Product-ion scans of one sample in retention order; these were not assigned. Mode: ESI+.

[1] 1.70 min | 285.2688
strong (>30%): 97.061 150.063 152.002 155.079 164.926 179.106 212.006 223.211 225.115 226.104 228.980 244.237 246.982 247.248 283.111 283.154 285.273
medium (5-30%): 139.153 158.070 187.160 243.240 256.256

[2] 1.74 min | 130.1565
strong (>30%): 111.015 115.056 130.158
medium (5-30%): 113.959 114.099 114.949

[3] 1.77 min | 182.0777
strong (>30%): 95.054 97.967 141.955 165.023
medium (5-30%): 75.018 110.029 137.099 142.936 159.967 160.966

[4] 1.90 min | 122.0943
strong (>30%): 102.033 122.096

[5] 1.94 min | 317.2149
strong (>30%): 159.062 188.062 202.051 203.131 203.971 216.131 225.040 225.076 227.108 227.936 229.013 257.040 263.089 272.100 297.112 299.118 306.017 311.250 314.319 315.135 315.221 317.216

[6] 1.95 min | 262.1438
strong (>30%): 120.077 131.066 146.055 152.988 170.020 188.068 208.935 219.109 222.988 227.081 227.135 230.044 260.160
medium (5-30%): 185.002 203.988 215.966 229.097

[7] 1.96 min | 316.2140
strong (>30%): 114.034 152.083 154.028 216.119 264.117 285.281 316.214
medium (5-30%): 102.095 129.069 133.047 155.119 157.081 179.066 199.182 203.136 269.095 283.194 288.105 291.088 296.018 300.186 302.113

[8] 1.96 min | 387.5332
strong (>30%): 129.102 132.100 137.005 144.063 149.019 158.093 165.000 186.032 190.085 199.075 219.068 227.114 237.075 242.127 244.094 248.115 312.139 330.660 335.706 381.865 384.190 385.226

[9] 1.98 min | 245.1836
strong (>30%): 102.086 115.943 129.067 133.010 142.014 151.005 155.072 156.964 159.892 184.099 187.117 200.090 208.110 215.162 219.077
medium (5-30%): 243.166

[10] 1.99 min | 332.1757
strong (>30%): 123.079 137.054 161.095 188.065 214.124 214.162 244.987 313.183 332.179
medium (5-30%): 132.100 167.068 199.994 225.133 241.023 275.115 287.143 313.128 316.136 323.141 330.147 330.208 330.291

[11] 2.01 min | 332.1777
strong (>30%): 129.105 145.107 149.053 157.059 167.072 188.073 199.117 205.994 212.062 238.868 245.093 251.197 253.131 276.070 283.147 287.080 295.084 295.132 313.075 313.184 324.846 332.179

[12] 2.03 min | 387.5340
strong (>30%): 93.924 110.067 112.078 129.098 159.108 166.078 167.023 168.071 189.098 241.097 242.124 254.161 259.990 298.141 316.181 321.669 328.100 345.112 355.162 375.857 381.863 382.200

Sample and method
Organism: Homo sapiens
Mass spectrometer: maXis
Method: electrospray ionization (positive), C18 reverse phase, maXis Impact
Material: skin swab
Clinical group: healthy
Extract: ethanol-water (1:1)
Data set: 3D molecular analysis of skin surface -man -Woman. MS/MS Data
